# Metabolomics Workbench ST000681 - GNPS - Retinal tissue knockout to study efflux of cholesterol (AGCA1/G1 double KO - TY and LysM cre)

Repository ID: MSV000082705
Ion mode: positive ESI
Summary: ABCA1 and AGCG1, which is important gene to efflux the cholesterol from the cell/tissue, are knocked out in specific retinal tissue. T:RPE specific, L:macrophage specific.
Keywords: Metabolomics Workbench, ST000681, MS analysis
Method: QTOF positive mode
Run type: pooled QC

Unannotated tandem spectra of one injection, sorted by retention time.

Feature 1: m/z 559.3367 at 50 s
473.147 <999>; 559.336 <927>; 493.212 <670>; 451.165 <663>; 453.167 <518>; 529.207 <466>
395.104 <204>; 409.172 <203>; 59.062 <153>; 387.193 <139>

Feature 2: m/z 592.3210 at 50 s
559.338 <999>; 473.145 <556>; 559.422 <474>; 451.164 <373>; 493.214 <353>; 453.169 <279>
529.211 <172>; 395.102 <152>; 542.392 <114>; 88.112 <110>

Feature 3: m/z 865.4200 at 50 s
451.208 <999>; 453.164 <420>; 865.411 <302>; 437.194 <221>; 451.150 <176>; 559.337 <170>
592.322 <124>; 473.146 <87>; 559.424 <61>; 493.209 <54>

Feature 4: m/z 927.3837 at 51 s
513.179 <999>; 451.208 <847>; 927.383 <748>; 867.354 <602>; 453.163 <500>; 865.410 <381>
437.194 <224>; 451.154 <167>; 559.339 <82>; 471.169 <46>

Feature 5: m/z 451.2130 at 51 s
451.208 <999>; 331.128 <507>; 395.099 <483>; 434.177 <441>; 387.189 <297>; 433.158 <281>
119.086 <239>; 120.090 <151>; 175.015 <118>; 377.086 <116>

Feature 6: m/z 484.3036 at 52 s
455.169 <999>; 455.252 <292>; 484.307 <122>; 88.113 <111>; 451.165 <79>; 451.199 <37>
395.099 <24>; 331.128 <22>

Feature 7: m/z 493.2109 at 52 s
455.170 <999>; 455.254 <289>; 484.309 <230>; 451.167 <228>; 493.213 <118>; 395.104 <68>
331.126 <39>; 451.213 <39>; 387.194 <39>; 433.157 <32>

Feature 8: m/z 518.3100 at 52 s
455.169 <999>; 415.210 <525>; 119.086 <365>; 501.286 <266>; 451.169 <241>; 484.309 <234>
455.255 <202>; 493.215 <146>; 518.316 <143>; 135.080 <107>

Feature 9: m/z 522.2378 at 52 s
449.150 <999>; 393.086 <312>; 455.168 <223>; 522.239 <170>; 415.214 <164>; 337.021 <96>
501.289 <84>; 505.220 <56>; 484.307 <55>; 451.165 <52>

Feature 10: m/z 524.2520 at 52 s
451.165 <999>; 449.150 <664>; 393.087 <287>; 395.102 <152>; 331.130 <89>; 337.025 <76>
387.190 <75>; 507.227 <72>; 522.240 <71>; 455.170 <67>

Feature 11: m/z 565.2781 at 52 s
451.165 <999>; 565.279 <448>; 449.145 <360>; 395.101 <223>; 524.258 <179>; 331.130 <146>
393.088 <115>; 433.153 <102>; 387.193 <88>; 509.217 <70>

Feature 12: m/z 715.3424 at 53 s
437.193 <999>; 565.275 <345>; 451.163 <343>; 449.148 <115>; 715.345 <98>; 395.099 <62>
524.262 <62>; 301.140 <53>; 509.216 <46>; 433.157 <37>

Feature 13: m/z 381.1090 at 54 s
365.136 <999>; 381.109 <464>; 163.075 <402>; 343.156 <146>

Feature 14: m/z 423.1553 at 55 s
423.159 <999>; 365.136 <722>; 381.112 <386>; 163.076 <118>; 343.155 <105>; 406.164 <72>
350.107 <40>; 381.263 <23>; 381.244 <19>; 365.217 <17>

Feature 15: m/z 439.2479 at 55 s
435.159 <999>; 423.156 <363>; 119.086 <328>; 365.135 <153>; 261.112 <107>; 381.111 <78>
439.249 <77>; 133.064 <45>; 418.224 <35>; 406.171 <26>

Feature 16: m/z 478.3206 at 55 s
478.321 <999>; 435.158 <479>; 439.201 <462>; 423.159 <189>; 461.224 <155>; 365.134 <68>
261.112 <66>; 381.109 <54>; 437.194 <27>; 434.259 <26>

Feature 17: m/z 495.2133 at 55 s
495.215 <999>; 478.322 <989>; 435.158 <309>; 439.199 <188>; 461.223 <150>; 423.158 <89>
434.260 <48>; 437.193 <43>; 439.248 <31>; 261.114 <20>

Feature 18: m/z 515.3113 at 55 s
515.312 <999>; 495.216 <448>; 478.321 <321>; 59.063 <218>; 435.160 <99>; 439.200 <58>
461.227 <35>; 423.161 <22>; 434.261 <15>; 437.203 <13>

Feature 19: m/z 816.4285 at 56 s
515.310 <999>; 563.267 <289>; 495.215 <242>; 478.322 <165>; 415.213 <96>; 251.128 <92>
385.198 <66>; 563.380 <58>; 432.239 <49>; 515.199 <46>

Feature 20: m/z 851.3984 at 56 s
437.194 <999>; 851.398 <292>; 515.312 <164>; 563.266 <51>; 495.213 <48>; 453.164 <39>
415.213 <33>; 478.322 <24>; 251.127 <20>

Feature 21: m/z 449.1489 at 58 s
449.147 <999>; 393.087 <929>; 443.256 <757>; 337.024 <427>; 443.118 <135>; 260.992 <98>
443.339 <84>; 299.258 <58>; 426.314 <45>; 147.118 <41>

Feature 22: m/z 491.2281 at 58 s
491.233 <999>; 393.087 <795>; 449.150 <792>; 337.024 <369>; 59.062 <303>; 443.258 <224>
449.291 <57>; 260.991 <52>; 449.331 <40>; 449.235 <28>

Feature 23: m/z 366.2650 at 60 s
335.126 <999>; 88.113 <510>; 301.142 <191>; 366.261 <87>

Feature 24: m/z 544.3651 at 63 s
544.361 <999>; 407.179 <321>; 88.112 <191>; 184.073 <172>; 407.140 <147>; 400.245 <36>
457.285 <28>; 407.272 <20>; 187.116 <14>; 407.294 <13>

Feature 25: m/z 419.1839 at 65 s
419.181 <999>; 351.097 <238>; 313.143 <224>; 371.201 <155>; 205.085 <64>; 318.303 <63>
149.022 <59>; 321.237 <49>; 157.103 <31>; 351.259 <26>

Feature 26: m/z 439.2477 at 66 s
419.183 <999>; 119.086 <237>; 351.100 <171>; 313.143 <117>; 371.201 <108>; 261.113 <53>
318.298 <39>; 149.024 <36>; 419.269 <30>; 321.238 <28>

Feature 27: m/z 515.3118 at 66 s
515.311 <999>; 419.182 <806>; 440.354 <428>; 59.062 <407>; 423.331 <227>; 283.174 <173>
440.288 <167>; 351.099 <165>; 439.196 <85>; 440.250 <69>

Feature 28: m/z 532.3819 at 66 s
515.308 <999>; 532.383 <486>; 419.184 <285>; 440.352 <186>; 423.330 <96>; 440.281 <88>
439.197 <67>; 277.218 <55>; 133.087 <46>; 283.175 <44>

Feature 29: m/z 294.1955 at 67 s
149.022 <999>; 161.094 <293>; 221.120 <183>; 203.103 <177>; 252.171 <159>; 277.177 <143>
277.207 <95>; 205.165 <82>; 101.060 <72>; 223.077 <71>

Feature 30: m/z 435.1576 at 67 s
435.159 <999>; 313.122 <358>; 149.023 <278>; 369.192 <187>; 215.143 <163>; 279.160 <159>
386.218 <128>; 173.130 <102>; 219.139 <91>; 296.255 <87>

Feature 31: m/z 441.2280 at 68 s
435.156 <999>; 313.117 <226>; 386.210 <120>; 119.085 <106>; 215.143 <106>; 279.167 <93>
149.022 <88>; 441.234 <81>; 59.063 <67>; 369.213 <62>

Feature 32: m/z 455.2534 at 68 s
59.063 <999>; 435.157 <740>; 455.249 <500>; 313.119 <220>; 441.235 <127>; 441.340 <120>
386.207 <87>; 441.299 <59>; 424.340 <59>; 369.191 <55>

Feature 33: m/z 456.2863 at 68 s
456.287 <999>; 435.161 <835>; 59.062 <369>; 156.137 <339>; 386.214 <133>; 313.119 <132>
88.113 <105>; 441.363 <83>; 441.318 <79>; 441.234 <70>

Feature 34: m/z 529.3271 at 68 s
456.288 <999>; 435.156 <513>; 455.257 <387>; 455.173 <295>; 156.138 <231>; 59.063 <125>
456.171 <109>; 313.122 <98>; 386.329 <68>; 397.199 <67>

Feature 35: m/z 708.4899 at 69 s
568.338 <999>; 708.491 <242>; 184.072 <214>; 595.166 <160>; 612.186 <82>; 550.331 <48>
539.097 <41>; 279.113 <30>

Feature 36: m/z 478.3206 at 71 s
448.342 <999>; 478.322 <554>; 399.251 <161>; 397.202 <121>; 299.162 <42>; 399.216 <20>

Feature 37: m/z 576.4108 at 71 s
385.274 <999>; 526.295 <709>; 576.410 <235>; 478.324 <164>; 448.344 <131>; 559.393 <36>
508.282 <33>; 133.087 <22>; 399.254 <22>

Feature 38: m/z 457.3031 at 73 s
301.142 <999>; 457.299 <423>; 59.062 <292>; 444.332 <276>; 315.178 <141>; 427.305 <139>
161.132 <131>; 412.294 <115>; 395.257 <62>; 133.103 <49>

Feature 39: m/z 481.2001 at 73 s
472.340 <999>; 481.197 <565>; 455.245 <392>; 457.300 <324>; 301.142 <310>; 444.334 <113>
427.307 <87>; 472.169 <71>; 472.266 <67>; 315.174 <36>

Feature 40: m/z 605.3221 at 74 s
544.340 <999>; 184.073 <640>; 605.322 <245>; 542.428 <136>; 525.181 <104>; 488.359 <72>
415.212 <70>; 59.063 <60>; 472.343 <58>; 471.274 <50>

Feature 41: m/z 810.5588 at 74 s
810.560 <999>; 544.342 <411>; 605.325 <149>; 184.073 <122>; 793.529 <62>; 542.431 <60>
397.205 <50>; 525.182 <41>; 481.202 <29>; 472.340 <29>

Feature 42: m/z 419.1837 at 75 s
419.184 <999>; 327.077 <338>; 313.143 <202>; 279.174 <197>; 314.210 <179>; 249.159 <163>
149.024 <137>; 279.236 <129>; 327.180 <106>; 313.226 <106>

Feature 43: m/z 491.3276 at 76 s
491.323 <999>; 419.184 <565>; 184.072 <151>; 327.079 <110>; 314.215 <59>; 279.172 <46>
419.267 <45>; 310.232 <43>; 431.177 <40>; 249.164 <39>

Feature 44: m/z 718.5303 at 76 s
678.482 <999>; 661.451 <148>; 491.324 <114>; 718.530 <99>; 291.234 <54>; 513.293 <46>
419.184 <35>; 247.203 <28>; 133.084 <24>; 177.112 <24>

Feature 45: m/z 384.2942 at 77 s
371.198 <999>; 159.019 <203>; 215.083 <103>; 367.272 <66>; 88.112 <43>; 384.293 <32>
147.117 <22>; 59.051 <21>

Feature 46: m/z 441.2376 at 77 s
431.172 <999>; 371.197 <770>; 375.111 <132>; 59.063 <122>; 223.052 <93>; 367.268 <87>
441.237 <84>; 431.276 <71>; 384.334 <67>; 279.118 <63>

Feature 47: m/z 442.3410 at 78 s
431.177 <999>; 371.199 <666>; 442.345 <299>; 375.116 <149>; 367.265 <110>; 431.266 <85>
425.322 <81>; 319.050 <80>; 425.300 <62>; 223.053 <62>

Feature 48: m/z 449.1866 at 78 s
431.177 <999>; 449.185 <867>; 371.200 <738>; 442.345 <454>; 243.020 <342>; 425.310 <257>
432.175 <232>; 417.155 <110>; 147.021 <103>; 117.011 <99>

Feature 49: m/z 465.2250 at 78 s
465.224 <999>; 449.346 <582>; 449.188 <440>; 405.168 <309>; 431.171 <292>; 371.202 <270>
243.018 <196>; 442.342 <180>; 432.178 <163>; 425.306 <68>

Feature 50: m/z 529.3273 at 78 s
529.325 <999>; 520.336 <976>; 501.299 <869>; 184.073 <460>; 465.225 <404>; 498.403 <369>
59.062 <301>; 449.344 <202>; 503.255 <196>; 405.167 <137>

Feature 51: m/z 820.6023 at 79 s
634.453 <999>; 820.602 <552>; 617.421 <232>; 529.327 <72>; 291.232 <56>; 133.087 <43>
501.299 <42>; 635.383 <42>; 520.344 <36>; 177.112 <36>

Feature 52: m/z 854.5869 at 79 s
820.600 <999>; 634.451 <904>; 854.587 <633>; 617.426 <163>; 635.390 <146>; 291.232 <40>
133.085 <33>; 529.320 <33>; 520.347 <29>; 177.110 <29>

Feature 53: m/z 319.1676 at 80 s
133.064 <999>; 319.164 <326>; 249.111 <269>; 247.217 <110>; 249.176 <84>; 249.231 <79>
151.074 <70>; 166.133 <69>; 119.090 <55>; 59.062 <46>

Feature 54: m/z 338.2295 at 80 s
332.330 <999>; 59.062 <168>; 240.270 <114>; 319.173 <87>; 249.111 <47>; 60.082 <41>
319.238 <30>; 101.061 <29>; 60.063 <26>; 249.161 <23>

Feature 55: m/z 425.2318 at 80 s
332.333 <999>; 133.065 <448>; 338.226 <149>; 240.266 <125>; 319.172 <91>; 249.108 <56>
315.251 <51>; 135.081 <39>; 321.199 <39>; 177.129 <37>

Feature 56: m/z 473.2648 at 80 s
473.264 <999>; 59.062 <647>; 332.333 <310>; 133.064 <97>; 456.255 <60>; 119.085 <50>
425.343 <46>; 338.218 <39>; 240.267 <37>; 425.156 <36>

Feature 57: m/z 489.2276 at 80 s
473.265 <999>; 332.332 <178>; 489.227 <148>; 59.062 <146>; 119.087 <69>; 456.247 <58>
416.215 <52>; 120.088 <48>; 338.217 <45>; 472.274 <44>

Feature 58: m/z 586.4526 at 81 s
526.291 <999>; 586.448 <661>; 547.275 <538>; 385.273 <481>; 413.197 <385>; 473.266 <360>
564.299 <340>; 279.123 <192>; 133.063 <184>; 489.229 <104>

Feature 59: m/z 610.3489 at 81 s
590.429 <999>; 610.351 <409>; 573.400 <289>; 184.072 <244>; 586.458 <87>; 291.233 <79>
526.299 <79>; 447.263 <51>; 547.266 <41>; 247.206 <30>

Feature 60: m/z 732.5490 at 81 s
732.548 <999>; 590.426 <295>; 610.350 <204>; 547.332 <153>; 573.395 <92>; 184.073 <90>
133.085 <50>; 177.110 <37>; 586.448 <26>; 526.293 <16>

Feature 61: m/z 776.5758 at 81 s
732.551 <999>; 776.577 <892>; 547.333 <186>; 590.423 <166>; 610.345 <129>; 591.352 <119>
133.086 <61>; 177.111 <50>; 573.405 <46>

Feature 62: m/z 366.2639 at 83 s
358.369 <999>; 88.113 <811>; 309.207 <165>; 281.211 <112>; 366.264 <89>; 149.022 <70>
341.096 <62>; 221.115 <50>; 193.123 <48>; 253.144 <46>

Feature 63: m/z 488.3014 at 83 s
358.370 <999>; 119.087 <671>; 369.206 <539>; 415.213 <400>; 471.275 <270>; 135.081 <227>
309.204 <196>; 366.268 <131>; 281.143 <96>; 327.077 <81>

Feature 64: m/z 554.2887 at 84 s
546.401 <999>; 529.371 <437>; 502.376 <123>; 291.231 <112>; 413.272 <96>; 403.233 <86>
485.349 <73>; 554.292 <69>; 247.206 <57>; 542.425 <56>

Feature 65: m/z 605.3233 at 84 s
546.398 <999>; 605.319 <609>; 529.376 <312>; 413.268 <184>; 59.062 <117>; 502.379 <91>
554.291 <89>; 542.426 <85>; 403.238 <82>; 291.231 <80>

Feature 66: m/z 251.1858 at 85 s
235.167 <999>; 149.022 <392>; 251.182 <241>; 179.107 <235>; 59.051 <233>; 121.026 <196>
117.089 <140>; 149.032 <132>; 135.078 <119>; 133.067 <119>

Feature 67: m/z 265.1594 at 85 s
265.160 <999>; 235.169 <884>; 149.022 <822>; 159.079 <561>; 131.084 <493>; 251.176 <328>
220.126 <210>; 251.194 <176>; 116.058 <166>; 179.108 <155>

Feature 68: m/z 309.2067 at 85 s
265.158 <999>; 159.078 <817>; 235.169 <731>; 149.022 <578>; 131.087 <432>; 133.065 <288>
251.190 <230>; 179.107 <165>; 121.104 <139>; 205.109 <135>

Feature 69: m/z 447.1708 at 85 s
447.167 <999>; 239.147 <734>; 317.114 <728>; 410.349 <615>; 393.322 <509>; 410.278 <380>
265.155 <267>; 303.185 <262>; 345.199 <261>; 285.173 <219>

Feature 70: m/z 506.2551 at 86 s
458.348 <999>; 441.321 <844>; 489.228 <639>; 315.180 <582>; 454.168 <253>; 454.371 <242>
447.177 <220>; 454.305 <170>; 105.069 <162>; 437.348 <161>

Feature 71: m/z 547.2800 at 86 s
489.226 <999>; 547.278 <898>; 530.377 <863>; 458.345 <856>; 441.319 <665>; 315.180 <352>
119.085 <235>; 454.169 <232>; 133.085 <231>; 454.379 <226>

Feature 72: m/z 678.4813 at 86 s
644.494 <999>; 678.479 <376>; 459.281 <247>; 661.456 <53>; 547.400 <51>; 133.085 <45>
177.112 <37>; 627.467 <29>

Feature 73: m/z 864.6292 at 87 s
644.490 <999>; 864.626 <763>; 678.477 <700>; 722.501 <535>; 459.282 <178>; 661.449 <89>
705.468 <54>; 291.232 <39>; 547.398 <37>; 133.084 <37>

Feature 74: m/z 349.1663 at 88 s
301.140 <999>; 335.125 <341>; 303.183 <145>; 149.023 <119>; 285.175 <107>; 349.167 <70>
335.266 <61>; 313.138 <51>; 313.201 <50>; 335.216 <41>

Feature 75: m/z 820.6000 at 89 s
600.467 <999>; 820.600 <653>; 634.451 <546>; 415.252 <220>; 617.435 <107>; 507.325 <57>
634.368 <50>; 177.110 <44>; 133.086 <41>; 583.450 <40>

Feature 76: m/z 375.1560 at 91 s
361.177 <999>; 189.128 <565>; 314.342 <542>; 173.057 <463>; 157.100 <374>; 375.161 <268>
332.328 <243>; 142.077 <206>; 273.179 <153>; 355.229 <147>

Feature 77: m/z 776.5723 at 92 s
732.549 <999>; 776.576 <362>; 547.332 <163>; 556.443 <95>; 590.425 <85>; 547.273 <47>
133.085 <37>; 177.111 <34>; 591.363 <29>; 564.298 <28>

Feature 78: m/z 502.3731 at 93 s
496.341 <999>; 184.073 <372>; 502.373 <329>; 485.349 <164>; 478.330 <146>; 359.208 <67>
291.234 <33>; 133.085 <28>; 313.273 <25>; 165.091 <22>

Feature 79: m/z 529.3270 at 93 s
518.324 <999>; 512.417 <624>; 459.251 <502>; 327.203 <204>; 529.327 <136>; 59.063 <71>
496.349 <66>; 381.301 <60>; 495.391 <57>; 313.274 <39>

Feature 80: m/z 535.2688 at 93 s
518.324 <999>; 512.413 <558>; 459.249 <346>; 529.325 <149>; 327.202 <144>; 59.063 <104>
381.298 <60>; 313.273 <46>; 496.343 <43>; 502.387 <30>

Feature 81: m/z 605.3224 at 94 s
577.372 <999>; 561.399 <724>; 605.318 <432>; 518.322 <229>; 512.416 <143>; 561.296 <88>
459.248 <75>; 59.062 <67>; 535.277 <58>; 535.348 <51>

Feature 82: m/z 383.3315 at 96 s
346.273 <999>; 383.332 <854>; 157.101 <771>; 227.125 <346>; 301.140 <309>; 142.077 <218>
370.303 <171>; 203.142 <139>; 370.264 <101>; 353.268 <98>

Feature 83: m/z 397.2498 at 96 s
383.328 <999>; 346.273 <872>; 59.062 <524>; 301.144 <486>; 397.244 <310>; 227.127 <301>
157.102 <277>; 383.173 <153>; 203.148 <139>; 383.261 <136>

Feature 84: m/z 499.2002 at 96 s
468.388 <999>; 283.175 <694>; 499.197 <424>; 451.362 <213>; 457.151 <98>; 177.112 <62>
133.086 <56>; 397.288 <29>; 250.984 <26>; 239.146 <23>

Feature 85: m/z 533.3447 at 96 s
468.387 <999>; 533.345 <859>; 499.194 <679>; 283.173 <481>; 457.150 <238>; 451.361 <187>
499.348 <174>; 250.982 <45>; 119.085 <25>

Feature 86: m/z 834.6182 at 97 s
644.494 <999>; 834.613 <716>; 459.277 <218>; 621.396 <197>; 533.343 <74>; 635.382 <65>
133.085 <55>; 177.111 <46>; 627.467 <39>; 468.389 <33>

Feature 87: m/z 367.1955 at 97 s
367.196 <999>; 88.113 <280>; 89.116 <80>; 119.018 <34>; 59.062 <25>; 149.030 <23>
289.120 <20>; 56.967 <18>; 227.056 <15>; 237.076 <14>

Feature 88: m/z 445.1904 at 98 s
239.148 <999>; 424.363 <774>; 407.332 <516>; 445.190 <289>; 367.193 <196>; 389.125 <83>
133.085 <77>; 177.112 <62>; 223.050 <50>; 195.123 <30>

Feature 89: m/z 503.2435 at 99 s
473.344 <999>; 473.265 <264>; 503.242 <116>; 59.061 <58>; 454.298 <40>; 424.361 <36>
458.341 <30>; 407.335 <29>; 119.086 <29>; 471.269 <29>

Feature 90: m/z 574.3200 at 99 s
473.343 <999>; 557.292 <631>; 279.156 <428>; 119.085 <416>; 533.292 <364>; 550.310 <330>
574.318 <288>; 149.021 <270>; 473.265 <241>; 205.084 <167>

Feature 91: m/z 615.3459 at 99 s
600.470 <999>; 415.252 <272>; 615.344 <257>; 557.293 <75>; 473.350 <58>; 583.450 <54>
177.112 <35>; 574.322 <34>; 59.062 <32>; 533.290 <30>

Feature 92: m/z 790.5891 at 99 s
790.593 <999>; 746.566 <965>; 547.331 <168>; 600.468 <145>; 591.356 <130>; 133.086 <56>
177.111 <45>; 615.342 <38>; 415.254 <23>

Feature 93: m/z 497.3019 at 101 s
429.320 <999>; 184.072 <129>; 363.309 <78>; 314.340 <71>; 373.212 <43>; 479.334 <41>
195.122 <41>; 185.075 <33>; 380.336 <30>; 104.107 <23>

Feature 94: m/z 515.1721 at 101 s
510.358 <999>; 184.073 <881>; 497.342 <107>; 515.173 <88>; 429.319 <87>; 492.344 <66>
125.000 <23>

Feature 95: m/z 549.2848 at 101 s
522.357 <999>; 549.285 <499>; 544.342 <374>; 510.357 <211>; 184.073 <200>; 59.063 <121>
485.267 <102>; 504.353 <86>; 515.171 <64>; 339.290 <32>

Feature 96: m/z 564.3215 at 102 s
556.442 <999>; 371.223 <356>; 522.356 <203>; 539.414 <130>; 549.293 <102>; 88.111 <69>
564.319 <69>; 544.337 <48>; 177.111 <47>; 133.084 <44>

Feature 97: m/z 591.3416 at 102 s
556.441 <999>; 591.344 <382>; 371.232 <236>; 522.357 <208>; 539.409 <101>; 564.326 <95>
549.287 <93>; 59.062 <84>; 544.338 <72>; 547.270 <57>

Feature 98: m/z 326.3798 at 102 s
326.381 <999>; 309.230 <920>; 59.052 <314>; 117.093 <145>; 175.130 <124>; 233.175 <111>
227.192 <61>; 186.215 <55>; 57.071 <55>; 58.071 <43>

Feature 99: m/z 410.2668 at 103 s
326.378 <999>; 309.223 <346>; 393.226 <191>; 135.012 <173>; 309.243 <114>; 186.220 <102>
132.138 <91>; 175.132 <83>; 326.244 <57>; 183.097 <55>

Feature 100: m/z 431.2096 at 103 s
326.378 <999>; 309.225 <524>; 431.209 <467>; 410.276 <304>; 393.230 <196>; 135.010 <123>
410.251 <113>; 410.369 <105>; 326.262 <98>; 410.317 <93>

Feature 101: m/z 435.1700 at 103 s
435.168 <999>; 431.323 <918>; 326.382 <773>; 431.206 <718>; 309.229 <607>; 410.274 <555>
229.003 <484>; 431.233 <268>; 165.031 <265>; 183.040 <248>

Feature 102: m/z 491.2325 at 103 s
435.167 <999>; 489.318 <726>; 229.001 <395>; 477.218 <256>; 183.041 <169>; 379.108 <117>
491.234 <107>; 165.031 <80>; 431.212 <34>; 477.316 <30>

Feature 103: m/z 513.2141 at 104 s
496.339 <999>; 435.170 <493>; 457.147 <441>; 489.320 <327>; 184.073 <259>; 513.219 <191>
327.202 <187>; 328.204 <171>; 477.219 <154>; 229.003 <147>

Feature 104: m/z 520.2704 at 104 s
513.420 <999>; 496.342 <741>; 457.149 <702>; 435.172 <464>; 503.242 <363>; 489.319 <305>
328.203 <276>; 327.197 <264>; 513.211 <232>; 491.323 <160>

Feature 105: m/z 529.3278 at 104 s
513.420 <999>; 496.337 <746>; 457.150 <619>; 503.243 <593>; 529.326 <505>; 435.168 <346>
59.063 <300>; 513.211 <249>; 489.322 <227>; 496.393 <210>

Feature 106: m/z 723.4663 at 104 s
658.511 <999>; 459.280 <263>; 723.465 <168>; 535.275 <35>; 133.086 <34>; 177.113 <32>
641.484 <26>

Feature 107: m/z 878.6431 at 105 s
658.512 <999>; 878.640 <612>; 723.464 <405>; 459.281 <199>; 679.423 <33>; 177.112 <29>
641.482 <27>; 133.086 <24>; 535.276 <22>

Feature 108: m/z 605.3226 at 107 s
492.344 <999>; 533.342 <320>; 474.270 <95>; 561.413 <80>; 561.295 <65>; 59.063 <63>
385.290 <49>; 328.296 <33>; 433.268 <30>; 301.136 <25>

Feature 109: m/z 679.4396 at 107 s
614.484 <999>; 663.466 <609>; 679.440 <494>; 415.255 <273>

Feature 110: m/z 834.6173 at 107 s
834.617 <999>; 614.482 <720>; 679.438 <691>; 663.463 <430>; 415.252 <104>; 635.381 <68>
133.086 <43>; 177.113 <25>; 817.593 <19>; 597.457 <17>

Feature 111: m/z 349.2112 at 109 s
341.267 <999>; 349.211 <625>; 319.288 <224>; 151.094 <222>; 336.311 <144>; 235.146 <137>
341.092 <69>; 331.213 <67>; 220.120 <63>; 331.145 <54>

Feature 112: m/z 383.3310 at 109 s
341.268 <999>; 349.209 <906>; 383.328 <695>; 301.142 <256>; 336.316 <151>; 235.148 <134>
319.295 <131>; 236.156 <114>; 319.276 <96>; 220.123 <93>

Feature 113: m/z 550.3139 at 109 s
424.357 <999>; 239.147 <696>; 407.335 <686>; 59.062 <212>; 383.332 <155>; 407.254 <134>
341.271 <111>; 349.209 <107>; 533.295 <93>; 491.238 <87>

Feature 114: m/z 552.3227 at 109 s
550.301 <999>; 407.339 <437>; 424.366 <432>; 239.149 <379>; 88.113 <123>; 533.294 <121>
383.329 <113>; 341.258 <80>; 552.315 <76>; 407.260 <74>

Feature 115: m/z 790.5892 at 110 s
746.564 <999>; 790.590 <467>; 547.335 <163>; 591.357 <45>; 133.086 <37>; 177.111 <31>
550.304 <27>

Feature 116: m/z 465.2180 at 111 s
235.151 <999>; 439.252 <919>; 254.248 <486>; 272.260 <482>; 220.127 <325>; 331.150 <244>
237.168 <210>; 135.079 <157>; 119.085 <129>; 207.102 <126>

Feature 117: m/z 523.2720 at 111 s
184.073 <999>; 510.357 <600>; 492.343 <242>; 523.270 <136>; 327.289 <100>; 124.999 <91>
59.063 <64>; 433.271 <28>; 258.110 <24>

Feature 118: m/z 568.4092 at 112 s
510.355 <999>; 549.300 <138>; 568.410 <127>; 184.072 <122>; 548.310 <69>; 492.344 <49>
532.335 <47>; 473.263 <27>
